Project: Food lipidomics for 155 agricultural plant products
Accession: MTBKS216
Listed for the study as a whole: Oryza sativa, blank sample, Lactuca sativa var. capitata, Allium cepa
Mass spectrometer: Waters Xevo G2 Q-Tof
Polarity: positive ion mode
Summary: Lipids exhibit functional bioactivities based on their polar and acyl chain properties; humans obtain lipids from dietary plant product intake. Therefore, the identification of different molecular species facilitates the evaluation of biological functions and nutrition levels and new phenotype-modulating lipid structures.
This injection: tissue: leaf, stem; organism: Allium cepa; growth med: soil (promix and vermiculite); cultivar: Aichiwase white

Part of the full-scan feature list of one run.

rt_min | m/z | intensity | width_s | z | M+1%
1.79 | 546.361 | 1.1e3 | 5 | - | -
1.79 | 149.023 | 5.8e2 | 11 | - | -
1.80 | 190.959 | 9.2e2 | 4 | - | -
1.80 | 398.294 | 7.1e2 | 5 | - | -
1.80 | 603.414 | 4.4e2 | 5 | - | -
1.80 | 657.432 | 4.1e2 | 5 | - | -
1.80 | 658.426 | 3.7e2 | 6 | - | -
1.80 | 615.391 | 3.3e2 | 3 | - | -
1.80 | 634.444 | 2.7e2 | 6 | - | -
1.81 | 1356.070 | 5.1e2 | 3 | - | -
1.81 | 131.048 | 5.0e2 | 5 | - | -
1.81 | 468.391 | 4.9e2 | 3 | - | -
1.82 | 599.411 | 3.9e2 | 6 | - | -
1.82 | 129.036 | 3.4e2 | 6 | - | -
1.82 | 311.184 | 3.2e2 | 3 | - | -
1.82 | 391.281 | 2.9e2 | 3 | - | -
1.83 | 601.434 | 1.6e3 | 5 | 1 | 38
1.83 | 616.429 | 2.9e2 | 5 | - | -
1.84 | 267.001 | 9.7e2 | 5 | - | -
1.84 | 197.000 | 2.9e2 | 3 | - | -
1.84 | 147.932 | 6.6e2 | 10 | - | -
1.84 | 741.454 | 4.9e2 | 2 | - | -
1.84 | 118.088 | 4.3e2 | 8 | - | -
1.84 | 490.936 | 4.0e2 | 5 | - | -
1.84 | 752.414 | 3.5e2 | 1 | - | -
1.84 | 600.413 | 5.3e2 | 5 | - | -
1.84 | 536.918 | 4.6e2 | 4 | - | -
1.84 | 131.053 | 3.7e2 | 2 | - | -
1.84 | 199.166 | 3.0e2 | 4 | - | -
1.84 | 239.202 | 2.7e2 | 4 | - | -
1.85 | 615.403 | 6.6e2 | 1 | 1 | 64
1.85 | 856.550 | 5.7e2 | 2 | - | -
1.85 | 492.944 | 3.9e2 | 1 | - | -
1.85 | 1014.053 | 6.8e2 | 2 | - | -
1.85 | 615.240 | 6.2e2 | 3 | - | -
1.85 | 614.230 | 5.6e2 | 2 | - | -
1.85 | 617.426 | 5.0e2 | 6 | - | -
1.85 | 568.908 | 4.6e2 | 1 | - | -
1.85 | 171.144 | 2.9e2 | 2 | - | -
1.86 | 1095.968 | 3.4e2 | 3 | - | -
1.86 | 583.402 | 5.4e2 | 2 | - | -
1.86 | 602.442 | 5.0e2 | 1 | - | -
1.86 | 672.446 | 3.9e2 | 3 | - | -
1.87 | 1351.076 | 1.4e3 | 3 | - | -
1.87 | 424.360 | 7.2e2 | 3 | - | -
1.87 | 746.411 | 5.2e2 | 1 | - | -
1.87 | 745.420 | 5.1e2 | 3 | - | -
1.87 | 655.399 | 3.2e2 | 7 | - | -
1.87 | 603.424 | 3.2e2 | 3 | - | -
1.87 | 181.119 | 2.9e2 | 2 | - | -
1.87 | 146.979 | 2.8e2 | 3 | - | -
1.87 | 356.314 | 8.1e2 | 3 | - | -
1.87 | 219.175 | 6.1e2 | 2 | - | -
1.87 | 170.128 | 5.8e2 | 5 | - | -
1.87 | 618.426 | 1.1e3 | 2 | 1 | 55
1.87 | 267.001 | 9.5e2 | 3 | - | -
1.87 | 331.303 | 6.5e2 | 1 | - | -
1.87 | 424.365 | 4.9e2 | 2 | - | -
1.87 | 585.439 | 3.8e2 | 1 | - | -
1.88 | 363.317 | 6.9e2 | 2 | - | -
1.88 | 615.406 | 4.8e2 | 2 | - | -
1.88 | 329.201 | 3.2e2 | 1 | - | -
1.88 | 616.251 | 2.9e2 | 2 | - | -
1.88 | 1349.746 | 8.7e2 | 3 | - | -
1.88 | 188.956 | 5.9e2 | 3 | - | -
1.88 | 672.418 | 4.3e2 | 3 | - | -
1.89 | 345.325 | 1.1e3 | 3 | - | -
1.89 | 618.437 | 1.1e3 | 3 | 1 | 49
1.89 | 618.408 | 8.0e2 | 2 | - | -
1.89 | 836.515 | 6.1e2 | 3 | 1 | 54
1.89 | 1351.745 | 5.4e2 | 3 | - | -
1.89 | 1014.305 | 3.7e2 | 2 | - | -
1.89 | 345.313 | 1.2e3 | 2 | - | -
1.89 | 522.356 | 1.1e3 | 4 | 1 | 52
1.89 | 1014.071 | 9.4e2 | 4 | - | -
1.89 | 1351.412 | 7.0e2 | 2 | - | -
1.90 | 874.507 | 3.7e2 | 2 | - | -
1.90 | 331.299 | 3.5e2 | 2 | - | -
1.90 | 335.262 | 3.3e2 | 2 | - | -
1.90 | 199.171 | 3.0e2 | 3 | - | -
1.90 | 673.421 | 8.1e2 | 1 | - | -
1.91 | 497.347 | 1.6e3 | 5 | - | -
1.91 | 454.296 | 8.6e2 | 3 | - | -
1.91 | 363.309 | 5.2e2 | 4 | - | -
1.91 | 619.420 | 6.8e2 | 5 | - | -
1.91 | 380.336 | 4.9e2 | 4 | - | -
1.91 | 131.055 | 3.3e2 | 2 | - | -
1.91 | 353.271 | 1.5e3 | 3 | 1 | 36
1.91 | 498.344 | 2.8e2 | 4 | - | -
1.92 | 602.428 | 1.2e3 | 4 | - | -
1.92 | 1350.732 | 1.1e3 | 2 | - | -
1.92 | 149.934 | 6.3e2 | 3 | - | -
1.92 | 367.262 | 4.0e2 | 2 | - | -
1.92 | 1017.046 | 3.8e2 | 2 | - | -
1.92 | 261.221 | 7.1e2 | 2 | - | -
1.92 | 581.392 | 2.9e2 | 2 | - | -
1.93 | 690.518 | 3.4e2 | 2 | - | -
1.93 | 570.912 | 3.3e2 | 3 | - | -
1.93 | 428.330 | 3.1e2 | 2 | - | -
1.93 | 147.928 | 4.8e2 | 3 | - | -
1.93 | 655.422 | 4.0e2 | 2 | - | -
1.93 | 335.256 | 3.9e2 | 2 | - | -
1.93 | 691.448 | 2.8e2 | 2 | - | -
1.94 | 319.286 | 1.1e3 | 3 | - | -
1.94 | 1012.565 | 7.3e2 | 1 | - | -
1.94 | 617.411 | 5.8e2 | 3 | - | -
1.94 | 599.415 | 4.6e2 | 3 | - | -
1.94 | 181.121 | 4.5e2 | 2 | - | -
1.94 | 347.338 | 4.4e2 | 3 | - | -
1.94 | 291.223 | 4.0e2 | 2 | - | -
1.94 | 1016.794 | 3.1e2 | 2 | - | -
1.95 | 171.148 | 4.7e2 | 3 | - | -
1.95 | 683.272 | 5.2e2 | 4 | - | -
1.95 | 300.284 | 5.7e2 | 2 | - | -
1.95 | 297.203 | 5.5e2 | 3 | - | -
1.95 | 684.274 | 4.7e2 | 3 | - | -
1.96 | 213.182 | 3.2e2 | 2 | - | -
1.96 | 354.280 | 7.3e2 | 2 | - | -
1.96 | 655.418 | 4.6e2 | 1 | - | -
1.97 | 854.515 | 4.8e2 | 3 | - | -
1.97 | 1012.551 | 4.2e2 | 2 | 2 | 136
1.97 | 316.288 | 3.2e2 | 2 | - | -
1.97 | 367.268 | 3.1e2 | 3 | - | -
1.97 | 376.263 | 1.3e3 | 1 | - | -
1.97 | 583.421 | 6.3e2 | 3 | - | -
1.97 | 315.250 | 2.8e2 | 2 | - | -
1.98 | 635.411 | 6.9e2 | 4 | - | -
1.98 | 674.442 | 6.0e2 | 2 | - | -
1.98 | 227.126 | 5.3e2 | 3 | - | -
1.98 | 691.418 | 4.6e2 | 2 | - | -
1.98 | 391.278 | 3.1e2 | 2 | - | -
1.98 | 617.429 | 1.0e3 | 5 | - | -
1.98 | 118.085 | 6.1e2 | 3 | - | -
1.98 | 675.421 | 3.9e2 | 2 | - | -
1.98 | 392.280 | 3.8e2 | 3 | - | -
1.98 | 633.405 | 3.8e2 | 2 | - | -
1.98 | 207.158 | 2.9e2 | 2 | - | -
1.99 | 581.397 | 1.0e3 | 3 | - | -
1.99 | 275.258 | 9.7e2 | 3 | - | -
1.99 | 654.437 | 5.5e2 | 2 | - | -
1.99 | 209.078 | 3.0e2 | 2 | - | -
1.99 | 170.126 | 7.8e2 | 2 | - | -
1.99 | 615.400 | 3.0e2 | 2 | - | -
1.99 | 399.252 | 2.8e2 | 2 | - | -
1.99 | 131.051 | 2.9e2 | 4 | - | -
2.00 | 616.410 | 6.2e2 | 5 | - | -
2.00 | 585.423 | 5.7e2 | 3 | - | -
2.01 | 617.403 | 6.6e2 | 2 | - | -
2.01 | 149.023 | 5.9e2 | 7 | - | -
2.01 | 146.982 | 3.0e2 | 2 | - | -
2.01 | 583.411 | 9.0e2 | 5 | - | -
2.01 | 190.953 | 3.6e2 | 3 | - | -
2.01 | 113.040 | 2.7e2 | 1 | - | -
2.02 | 584.410 | 7.1e2 | 2 | - | -
2.02 | 188.957 | 6.3e2 | 8 | - | -
2.02 | 633.420 | 2.8e2 | 2 | - | -
2.02 | 583.422 | 1.0e3 | 3 | - | -
2.02 | 242.245 | 7.8e2 | 4 | 1 | 25
2.02 | 522.356 | 6.2e2 | 2 | - | -
2.02 | 621.451 | 5.3e2 | 2 | - | -
2.02 | 183.103 | 4.3e2 | 3 | - | -
2.02 | 199.171 | 2.9e2 | 4 | - | -
2.03 | 691.414 | 1.1e3 | 2 | - | -
2.03 | 786.498 | 7.1e2 | 3 | - | -
2.03 | 582.395 | 6.8e2 | 3 | - | -
2.03 | 687.433 | 6.0e2 | 3 | - | -
2.03 | 703.406 | 4.0e2 | 3 | - | -
2.03 | 599.410 | 1.1e3 | 6 | - | -
2.03 | 489.362 | 4.2e2 | 4 | - | -
2.03 | 600.412 | 1.1e3 | 3 | - | -
2.03 | 687.456 | 8.9e2 | 6 | 1 | 44
2.03 | 698.446 | 5.4e2 | 3 | - | -
2.03 | 633.397 | 5.0e2 | 1 | - | -
2.03 | 127.110 | 3.1e2 | 1 | - | -
2.04 | 674.418 | 1.0e3 | 5 | - | -
2.04 | 147.931 | 9.2e2 | 12 | - | -
2.04 | 655.403 | 3.0e2 | 2 | - | -
2.04 | 617.421 | 1.3e3 | 5 | - | -
2.04 | 581.400 | 7.4e2 | 13 | - | -
2.04 | 888.535 | 6.8e2 | 3 | - | -
2.04 | 615.402 | 3.3e2 | 2 | - | -
2.05 | 759.434 | 6.5e2 | 4 | - | -
2.05 | 522.351 | 5.8e2 | 1 | - | -
2.05 | 582.421 | 4.0e2 | 3 | - | -
2.05 | 826.534 | 3.8e2 | 2 | - | -
2.05 | 279.153 | 2.7e2 | 1 | - | -
2.05 | 754.476 | 1.6e3 | 4 | - | -
2.05 | 602.430 | 1.4e3 | 1 | - | -
2.05 | 1161.957 | 9.1e2 | 2 | - | -
2.05 | 177.054 | 5.0e2 | 2 | - | -
2.05 | 741.308 | 4.9e2 | 3 | - | -
2.05 | 766.423 | 3.7e2 | 4 | - | -
2.05 | 181.125 | 3.4e2 | 1 | - | -
2.05 | 309.231 | 3.2e2 | 2 | - | -
2.06 | 1161.588 | 5.1e2 | 2 | - | -
2.06 | 449.293 | 4.2e2 | 2 | - | -
2.06 | 700.472 | 4.1e2 | 1 | - | -
2.06 | 585.412 | 4.1e2 | 3 | - | -
2.06 | 740.297 | 3.5e2 | 2 | - | -
2.06 | 686.439 | 1.5e3 | 2 | - | -
